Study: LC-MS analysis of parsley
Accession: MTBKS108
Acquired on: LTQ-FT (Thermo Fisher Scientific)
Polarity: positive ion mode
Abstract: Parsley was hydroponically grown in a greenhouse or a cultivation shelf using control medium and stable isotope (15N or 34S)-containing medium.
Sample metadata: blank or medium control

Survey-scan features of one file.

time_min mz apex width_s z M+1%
36.50 736.6540 1.2e3 26 - -
36.50 443.3522 1.1e3 525 - -
36.61 409.2588 1.0e3 19 - -
36.66 199.9880 2.3e3 26 - -
36.66 690.6121 1.6e3 29 - -
36.66 480.4295 1.3e3 42 - -
36.72 227.9829 2.0e3 133 - -
36.77 526.2051 1.4e3 19 - -
36.88 279.1592 1.3e3 149 - -
36.93 613.8998 1.8e3 23 - -
36.93 526.2007 1.6e3 19 - -
36.99 199.9880 2.6e3 55 - -
37.04 613.8754 1.9e3 23 - -
37.04 649.9824 1.4e3 23 - -
37.04 667.5356 1.0e3 42 1 61
37.09 552.4859 1.5e3 26 - -
37.15 613.8669 1.8e3 16 - -
37.15 581.5594 1.6e3 16 - -
37.15 690.5968 1.5e3 19 - -
37.15 526.1718 1.5e3 26 - -
37.20 552.4793 1.6e3 26 - -
37.20 649.9734 1.5e3 19 - -
37.26 388.2543 2.8e3 19 1 17
37.26 416.2857 1.2e3 19 - -
37.47 613.8794 2.0e3 32 - -
37.47 279.1592 1.3e3 87 - -
37.47 502.2691 1.1e3 29 - -
37.47 442.0000 1.0e3 32 - -
37.52 613.8911 1.9e3 23 - -
37.58 736.6510 1.0e3 23 - -
37.63 198.1854 1.9e3 45 - -
37.63 613.8655 1.3e3 16 - -
37.69 552.4870 1.9e3 39 - -
37.69 480.4265 1.2e3 94 - -
37.74 199.9880 2.3e3 16 - -
37.74 649.9814 1.4e3 26 - -
37.85 613.8961 1.9e3 10 - -
37.85 552.5040 1.7e3 26 - -
37.85 502.2809 1.1e3 13 - -
37.90 736.6410 1.7e3 71 - -
37.96 402.2338 1.1e3 16 - -
38.01 690.6166 1.7e3 68 - -
38.01 526.1880 1.6e3 74 - -
38.01 649.9937 1.5e3 65 - -
38.01 1381.1868 1.1e3 87 - -
38.01 409.2604 9.7e2 61 - -
38.06 649.9691 1.5e3 39 - -
38.12 199.9880 2.2e3 19 - -
38.44 199.9880 2.2e3 29 - -
38.55 198.1854 2.0e3 52 - -
38.55 460.3118 1.8e3 19 - -
38.60 613.8901 2.1e3 13 - -
38.60 581.5811 1.9e3 13 - -
38.60 690.6262 1.7e3 32 - -
38.60 526.1918 1.7e3 19 - -
38.60 480.4347 1.4e3 26 - -
38.66 613.8834 2.0e3 74 - -
38.66 581.5730 1.8e3 61 - -
38.66 552.4956 1.6e3 68 - -
38.66 736.6580 1.1e3 55 - -
38.66 502.2724 1.1e3 65 - -
38.82 690.5985 1.7e3 16 - -
38.82 581.5627 1.6e3 19 - -
38.82 649.9794 1.4e3 16 - -
38.82 526.1774 1.3e3 19 - -
38.87 199.9880 2.3e3 13 - -
38.87 613.8622 2.0e3 42 - -
38.87 581.5543 1.7e3 61 - -
38.87 552.4837 1.7e3 19 - -
38.87 649.9707 1.6e3 74 - -
38.87 502.2547 1.0e3 65 - -
38.93 526.1685 1.6e3 61 - -
38.93 649.9578 1.1e3 23 - -
39.09 199.9880 2.1e3 32 - -
39.09 552.4706 1.7e3 29 - -
39.09 690.5834 1.7e3 49 - -
39.14 613.8524 1.8e3 36 - -
39.14 581.5454 1.6e3 36 - -
39.14 649.9594 1.5e3 19 - -
39.14 695.5676 1.4e3 2560 - -
39.14 526.1612 1.4e3 19 - -
39.14 287.2219 1.3e3 879 - -
39.14 480.4114 1.1e3 36 - -
39.14 1381.1140 1.0e3 29 - -
39.14 502.2456 9.8e2 29 - -
39.14 199.0295 9.7e2 45 - -
39.20 446.2601 1.3e3 23 - -
39.30 198.1854 2.1e3 29 - -
39.41 581.5645 1.5e3 36 - -
39.41 552.4916 1.4e3 23 - -
39.41 526.1816 1.3e3 26 - -
39.47 552.4789 1.7e3 36 - -
39.47 690.5947 1.6e3 39 - -
39.47 1381.1358 1.0e3 32 - -
39.52 210.1351 1.4e3 26 - -
39.57 199.9880 2.1e3 19 - -
39.57 552.5055 1.5e3 13 - -
39.63 526.1744 1.2e3 36 - -
39.63 723.5986 1.0e3 1368 - -
39.73 504.3385 2.1e3 19 1 32
39.79 279.1592 1.4e3 117 - -
39.79 690.5779 1.4e3 42 - -
39.90 649.9552 1.4e3 36 - -
39.90 480.4057 1.1e3 36 - -
39.90 736.6029 1.1e3 36 - -
39.95 198.1854 1.8e3 29 - -
39.95 552.4580 1.7e3 29 - -
39.95 667.5364 1.4e3 1288 - -
40.00 227.9830 1.9e3 95 - -
40.00 526.1574 1.4e3 29 - -
40.38 490.2863 1.6e3 20 - -
40.38 409.2508 1.1e3 30 - -
40.38 441.9899 1.0e3 62 - -
40.38 381.0309 9.7e2 23 - -
40.50 198.1853 2.1e3 49 - -
40.50 613.8699 2.1e3 43 - -
40.50 581.5620 1.8e3 36 - -
40.50 526.1764 1.6e3 43 - -
40.50 480.4228 1.4e3 59 - -
40.50 502.2597 1.1e3 59 - -
40.56 552.4846 1.8e3 43 - -
40.56 690.6011 1.7e3 43 - -
40.56 649.9781 1.6e3 59 - -
40.56 1381.1436 1.2e3 104 - -
40.66 199.9880 2.2e3 49 - -
40.66 613.8548 1.8e3 26 - -
40.66 581.5452 1.6e3 10 - -
40.66 526.1598 1.4e3 26 - -
40.66 199.0295 1.0e3 104 - -
40.72 548.3648 2.1e3 19 1 27
40.99 736.6471 1.3e3 52 - -
41.04 613.8643 1.6e3 36 - -
41.04 581.5568 1.5e3 32 - -
41.10 198.1854 2.1e3 32 - -
41.10 552.4767 1.6e3 39 - -
41.10 690.5885 1.4e3 32 - -
41.10 526.1688 1.4e3 42 - -
41.10 649.9698 1.2e3 32 - -
41.10 480.4167 1.1e3 32 - -
41.20 480.4263 1.2e3 71 - -
41.26 581.5885 1.9e3 13 - -
41.26 552.5077 1.8e3 36 - -
41.26 526.1982 1.6e3 23 - -
41.31 613.8754 2.0e3 62 - -
41.31 581.5665 1.7e3 78 - -
41.31 552.4891 1.6e3 68 - -
41.31 649.9847 1.5e3 71 - -
41.31 526.1801 1.3e3 49 - -
41.37 650.0006 1.6e3 19 - -
41.42 613.8923 2.1e3 29 - -
41.42 534.3125 2.0e3 16 - -
41.42 1104.9633 1.0e3 16 - -
41.42 736.6575 1.0e3 26 - -
41.42 789.2738 9.9e2 16 - -
41.47 581.5758 1.7e3 29 - -
41.47 552.4976 1.7e3 29 - -
41.47 526.1892 1.7e3 29 - -
41.47 690.6177 1.6e3 32 - -
41.47 480.4353 1.3e3 29 - -
41.47 502.2718 1.0e3 32 - -
41.53 199.9880 2.3e3 39 - -
41.58 613.8835 2.0e3 29 - -
41.58 649.9926 1.5e3 26 - -
41.64 592.3905 1.8e3 19 - -
41.74 227.9830 1.9e3 39 - -
41.80 526.1589 1.5e3 13 - -
41.80 690.5843 1.5e3 13 - -
41.91 552.4774 1.5e3 36 - -
42.07 581.5553 1.6e3 39 - -
42.07 526.1721 1.5e3 23 - -
42.07 480.4185 1.1e3 39 - -
42.12 613.8717 1.4e3 26 - -
42.18 690.6107 1.7e3 78 - -
42.23 613.8806 2.0e3 87 - -
42.23 581.5776 1.8e3 62 - -
42.23 649.9915 1.6e3 65 - -
42.23 526.1868 1.6e3 36 - -
42.23 736.6541 1.0e3 68 - -
42.28 578.3388 1.5e3 16 - -
42.34 199.9880 2.1e3 26 - -
42.34 613.8974 1.9e3 16 - -
42.34 581.5870 1.7e3 29 - -
42.34 690.6251 1.7e3 52 - -
42.34 526.1954 1.5e3 39 - -
42.34 480.4431 1.2e3 29 - -
42.39 331.9163 9.9e2 876 - -
42.45 591.3591 2.2e3 19 1 40
42.45 636.4170 1.1e3 16 - -
42.45 789.2672 1.0e3 74 - -
42.50 325.2105 3.1e3 787 - -
42.50 199.0295 1.2e3 42 - -
42.55 552.5040 1.7e3 26 - -
42.55 526.1996 1.5e3 19 - -
42.66 198.1854 2.0e3 107 - -
42.71 318.1912 1.9e3 52 - -
42.71 552.4939 1.7e3 42 - -
42.71 1381.1750 1.1e3 45 - -
42.77 480.4370 1.2e3 36 - -
42.93 314.3419 1.2e3 1706 - -
43.09 199.9880 2.2e3 97 - -
